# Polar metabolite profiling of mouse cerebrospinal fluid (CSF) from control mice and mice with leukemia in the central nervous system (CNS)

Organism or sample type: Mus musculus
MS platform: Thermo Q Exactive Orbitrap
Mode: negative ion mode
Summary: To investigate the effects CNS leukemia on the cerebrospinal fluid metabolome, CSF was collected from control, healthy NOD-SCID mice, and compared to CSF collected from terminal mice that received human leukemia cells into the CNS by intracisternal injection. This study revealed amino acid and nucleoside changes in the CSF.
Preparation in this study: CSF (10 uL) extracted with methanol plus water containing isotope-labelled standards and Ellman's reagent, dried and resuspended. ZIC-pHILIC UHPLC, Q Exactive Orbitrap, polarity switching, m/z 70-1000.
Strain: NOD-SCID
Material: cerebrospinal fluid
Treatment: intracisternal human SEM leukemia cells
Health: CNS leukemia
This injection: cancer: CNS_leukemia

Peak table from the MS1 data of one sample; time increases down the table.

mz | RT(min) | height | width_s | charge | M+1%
335.026 | 15.31 | 9.6e5 | 13 | - | -
123.999 | 15.39 | 2.4e6 | 7 | - | -
89.024 | 15.41 | 4.0e6 | 8 | - | -
96.970 | 15.41 | 3.4e6 | 114 | - | -
101.024 | 15.41 | 1.2e6 | 23 | - | -
128.035 | 15.52 | 5.7e6 | 6 | - | -
378.988 | 15.54 | 1.1e6 | 17 | - | -
169.992 | 15.55 | 3.8e6 | 6 | - | -
350.976 | 15.55 | 2.4e6 | 3 | 1 | 13
152.989 | 15.55 | 2.2e6 | 6 | - | -
426.938 | 15.55 | 1.8e6 | 3 | 1 | 18
259.984 | 15.55 | 1.7e6 | 4 | - | -
138.986 | 15.55 | 1.6e6 | 6 | - | -
364.991 | 15.55 | 1.5e6 | 3 | 1 | 15
100.986 | 15.55 | 1.2e6 | 8 | - | -
416.947 | 15.55 | 8.7e5 | 5 | - | -
110.991 | 15.55 | 7.5e5 | 6 | - | -
321.985 | 15.55 | 5.6e5 | 5 | - | -
213.999 | 15.55 | 4.8e5 | 55 | - | -
412.955 | 15.58 | 7.0e5 | 17 | - | -
411.964 | 15.60 | 1.1e6 | 20 | - | -
381.970 | 15.68 | 5.5e5 | 28 | 1 | 18
88.004 | 15.69 | 1.8e6 | 23 | - | -
141.002 | 15.69 | 1.1e6 | 7 | - | -
411.998 | 15.69 | 8.7e5 | 15 | 1 | 18
128.035 | 15.71 | 5.3e6 | 11 | - | -
106.996 | 15.71 | 4.8e6 | 8 | - | -
89.024 | 15.71 | 3.8e6 | 28 | - | -
117.019 | 15.71 | 2.5e6 | 20 | - | -
395.968 | 15.73 | 4.2e6 | 3 | - | -
444.948 | 15.77 | 2.6e6 | 20 | - | -
106.996 | 15.79 | 4.9e6 | 29 | - | -
141.002 | 15.79 | 3.5e6 | 7 | - | -
245.954 | 15.79 | 6.3e5 | 20 | - | -
184.991 | 15.87 | 1.2e6 | 16 | - | -
141.002 | 15.90 | 4.4e6 | 7 | - | -
123.999 | 15.90 | 2.4e6 | 26 | - | -
231.992 | 15.90 | 5.3e5 | 16 | - | -
98.967 | 15.93 | 1.1e6 | 26 | - | -
147.030 | 15.96 | 5.6e6 | 13 | - | -
117.019 | 15.96 | 2.5e6 | 11 | - | -
89.024 | 16.06 | 3.7e6 | 13 | - | -
147.030 | 16.09 | 5.1e6 | 11 | - | -
75.009 | 16.09 | 2.3e6 | 68 | - | -
80.965 | 16.09 | 1.2e6 | 31 | - | -
214.983 | 16.09 | 6.2e5 | 11 | - | -
166.054 | 16.09 | 5.8e5 | 302 | - | -
117.019 | 16.15 | 2.2e6 | 26 | - | -
426.937 | 16.19 | 4.7e6 | 3 | 1 | 16
259.984 | 16.19 | 3.3e6 | 3 | - | -
350.975 | 16.19 | 2.2e6 | 3 | 1 | 15
416.947 | 16.19 | 2.1e6 | 3 | - | -
362.993 | 16.19 | 1.9e6 | 3 | 1 | 15
276.987 | 16.19 | 1.4e6 | 3 | - | -
321.985 | 16.19 | 1.3e6 | 3 | - | -
275.013 | 16.19 | 1.1e6 | 3 | 1 | 13
277.995 | 16.19 | 9.1e5 | 3 | 1 | 14
260.993 | 16.19 | 7.2e5 | 3 | - | -
98.967 | 16.23 | 1.1e6 | 37 | - | -
147.030 | 16.28 | 4.9e6 | 52 | - | -
124.040 | 16.28 | 1.5e6 | 26 | - | -
128.035 | 16.31 | 5.1e6 | 24 | - | -
123.999 | 16.31 | 2.2e6 | 11 | - | -
89.024 | 16.34 | 3.6e6 | 31 | - | -
241.035 | 16.34 | 5.0e5 | 61 | - | -
96.977 | 16.34 | 4.9e5 | 26 | - | -
137.036 | 16.34 | 4.9e5 | 31 | - | -
257.982 | 16.36 | 4.1e6 | 3 | 1 | 14
426.938 | 16.36 | 1.7e6 | 3 | 1 | 16
416.947 | 16.36 | 1.4e6 | 4 | - | -
350.976 | 16.36 | 9.9e5 | 3 | 1 | 15
152.989 | 16.36 | 9.1e5 | 7 | - | -
123.999 | 16.42 | 2.2e6 | 5 | - | -
306.986 | 16.46 | 3.7e6 | 3 | 1 | 12
257.982 | 16.46 | 1.5e6 | 3 | - | -
426.938 | 16.46 | 1.3e6 | 3 | 1 | 15
416.947 | 16.46 | 5.8e5 | 4 | - | -
259.984 | 16.46 | 4.8e5 | 3 | - | -
123.999 | 16.50 | 1.9e6 | 7 | - | -
231.974 | 16.58 | 7.7e5 | 18 | - | -
257.981 | 16.58 | 7.7e5 | 5 | - | -
257.981 | 16.66 | 7.7e5 | 3 | - | -
128.035 | 16.69 | 4.7e6 | 18 | - | -
106.996 | 16.69 | 4.2e6 | 10 | - | -
117.019 | 16.69 | 2.2e6 | 16 | - | -
123.999 | 16.69 | 2.1e6 | 7 | - | -
124.040 | 16.69 | 1.4e6 | 121 | - | -
172.958 | 16.69 | 1.2e6 | 222 | - | -
110.025 | 16.69 | 6.7e5 | 28 | - | -
94.993 | 16.69 | 5.0e5 | 133 | - | -
362.993 | 16.72 | 5.1e6 | 3 | 1 | 19
257.981 | 16.72 | 4.9e6 | 3 | 1 | 13
426.937 | 16.72 | 4.0e6 | 3 | 1 | 15
306.985 | 16.72 | 3.8e6 | 4 | - | -
275.013 | 16.72 | 3.4e6 | 3 | 1 | 9
122.968 | 16.72 | 2.0e6 | 7 | - | -
152.989 | 16.72 | 1.7e6 | 7 | 1 | 13
188.939 | 16.72 | 1.1e6 | 7 | - | -
228.932 | 16.72 | 1.1e6 | 3 | - | -
350.975 | 16.72 | 1.1e6 | 3 | 1 | 15
416.947 | 16.72 | 1.1e6 | 3 | 1 | 15
166.957 | 16.72 | 1.1e6 | 7 | - | -
138.986 | 16.72 | 9.9e5 | 7 | - | -
110.991 | 16.72 | 8.0e5 | 7 | - | -
228.013 | 16.72 | 6.4e5 | 3 | - | -
237.125 | 16.72 | 5.3e5 | 290 | - | -
458.909 | 16.72 | 5.2e5 | 2 | - | -
184.968 | 16.72 | 5.2e5 | 7 | - | -
99.009 | 16.80 | 1.6e6 | 52 | - | -
98.967 | 16.80 | 1.1e6 | 19 | - | -
251.016 | 16.80 | 5.3e5 | 16 | - | -
106.996 | 16.82 | 5.1e6 | 11 | - | -
129.019 | 16.82 | 4.5e6 | 15 | - | -
89.024 | 16.82 | 3.6e6 | 70 | - | -
88.004 | 16.82 | 1.5e6 | 34 | - | -
257.982 | 16.82 | 9.8e5 | 4 | 1 | 15
127.999 | 16.82 | 5.4e5 | 18 | - | -
123.999 | 16.85 | 1.8e6 | 5 | - | -
80.965 | 16.85 | 1.1e6 | 52 | - | -
137.036 | 16.85 | 4.7e5 | 10 | - | -
80.012 | 16.90 | 2.0e6 | 5 | - | -
169.992 | 16.93 | 6.0e6 | 6 | - | -
259.984 | 16.93 | 5.5e6 | 3 | - | -
384.975 | 16.93 | 4.4e6 | 5 | - | -
228.013 | 16.93 | 4.0e6 | 3 | - | -
269.039 | 16.93 | 3.6e6 | 4 | - | -
456.940 | 16.93 | 3.3e6 | 4 | 1 | 18
245.015 | 16.93 | 3.1e6 | 3 | - | -
123.999 | 16.93 | 3.1e6 | 6 | - | -
333.019 | 16.93 | 2.9e6 | 3 | 1 | 16
152.989 | 16.93 | 2.7e6 | 6 | - | -
138.020 | 16.93 | 2.2e6 | 13 | 1 | 8
343.967 | 16.93 | 1.9e6 | 5 | - | -
276.987 | 16.93 | 1.8e6 | 4 | - | -
350.975 | 16.93 | 1.8e6 | 3 | 1 | 14
338.958 | 16.93 | 1.8e6 | 5 | - | -
289.029 | 16.93 | 1.7e6 | 3 | 1 | 11
372.957 | 16.93 | 1.6e6 | 5 | - | -
321.985 | 16.93 | 1.6e6 | 5 | - | -
277.995 | 16.93 | 1.4e6 | 5 | - | -
246.023 | 16.93 | 1.4e6 | 4 | - | -
321.001 | 16.93 | 1.2e6 | 276 | 1 | 18
292.964 | 16.93 | 1.1e6 | 5 | - | -
140.978 | 16.93 | 1.1e6 | 5 | - | -
366.987 | 16.93 | 9.8e5 | 4 | - | -
229.959 | 16.93 | 9.0e5 | 3 | - | -
260.993 | 16.93 | 9.0e5 | 4 | - | -
316.040 | 16.93 | 8.2e5 | 5 | - | -
365.976 | 16.93 | 7.7e5 | 5 | - | -
398.958 | 16.93 | 6.1e5 | 5 | - | -
319.003 | 16.93 | 5.0e5 | 4 | - | -
127.004 | 16.99 | 8.3e5 | 16 | - | -
162.966 | 17.01 | 5.4e5 | 10 | - | -
96.988 | 17.04 | 3.3e6 | 8 | - | -
145.014 | 17.04 | 2.8e6 | 5 | - | -
162.953 | 17.04 | 1.1e6 | 6 | - | -
228.922 | 17.04 | 7.2e5 | 4 | - | -
246.898 | 17.07 | 2.0e6 | 32 | - | -
220.919 | 17.07 | 1.0e6 | 16 | - | -
140.934 | 17.07 | 7.4e5 | 17 | - | -
157.012 | 17.07 | 6.5e5 | 19 | - | -
188.956 | 17.07 | 6.4e5 | 48 | - | -
74.962 | 17.07 | 5.5e5 | 29 | - | -
182.923 | 17.09 | 8.6e5 | 38 | - | -
394.852 | 17.09 | 5.7e5 | 24 | - | -
129.019 | 17.12 | 2.8e6 | 17 | - | -
180.926 | 17.12 | 2.8e6 | 43 | - | -
286.891 | 17.12 | 2.4e6 | 25 | - | -
352.863 | 17.12 | 2.2e6 | 17 | - | -
392.855 | 17.12 | 1.7e6 | 31 | - | -
162.967 | 17.12 | 1.3e6 | 16 | - | -
354.860 | 17.12 | 7.5e5 | 16 | - | -
416.947 | 17.14 | 4.1e6 | 4 | - | -
306.985 | 17.14 | 3.5e6 | 3 | - | -
219.969 | 17.14 | 3.0e6 | 6 | - | -
275.013 | 17.14 | 2.9e6 | 4 | - | -
362.993 | 17.14 | 2.9e6 | 3 | - | -
456.940 | 17.14 | 2.5e6 | 4 | - | -
228.920 | 17.14 | 1.5e6 | 43 | - | -
364.991 | 17.14 | 1.2e6 | 4 | - | -
259.961 | 17.14 | 8.8e5 | 5 | - | -
288.888 | 17.14 | 7.9e5 | 18 | - | -
82.975 | 17.14 | 6.0e5 | 6 | - | -
350.976 | 17.14 | 5.8e5 | 5 | - | -
188.930 | 17.14 | 5.2e5 | 6 | - | -
402.884 | 17.17 | 2.2e6 | 36 | - | -
825.230 | 17.17 | 1.4e6 | 24 | - | -
378.887 | 17.17 | 1.2e6 | 35 | - | -
508.849 | 17.17 | 7.5e5 | 5 | - | -
579.812 | 17.19 | 5.0e6 | 27 | - | -
368.384 | 17.20 | 4.5e6 | 27 | - | -
190.955 | 17.20 | 4.4e6 | 46 | - | -
758.758 | 17.20 | 3.3e6 | 30 | - | -
507.836 | 17.20 | 2.9e6 | 30 | - | -
230.936 | 17.20 | 2.9e6 | 40 | - | -
150.962 | 17.20 | 1.4e6 | 49 | - | -
162.954 | 17.20 | 1.3e6 | 11 | - | -
458.827 | 17.20 | 1.1e6 | 25 | - | -
134.973 | 17.20 | 1.1e6 | 46 | - | -
895.372 | 17.20 | 9.5e5 | 22 | - | -
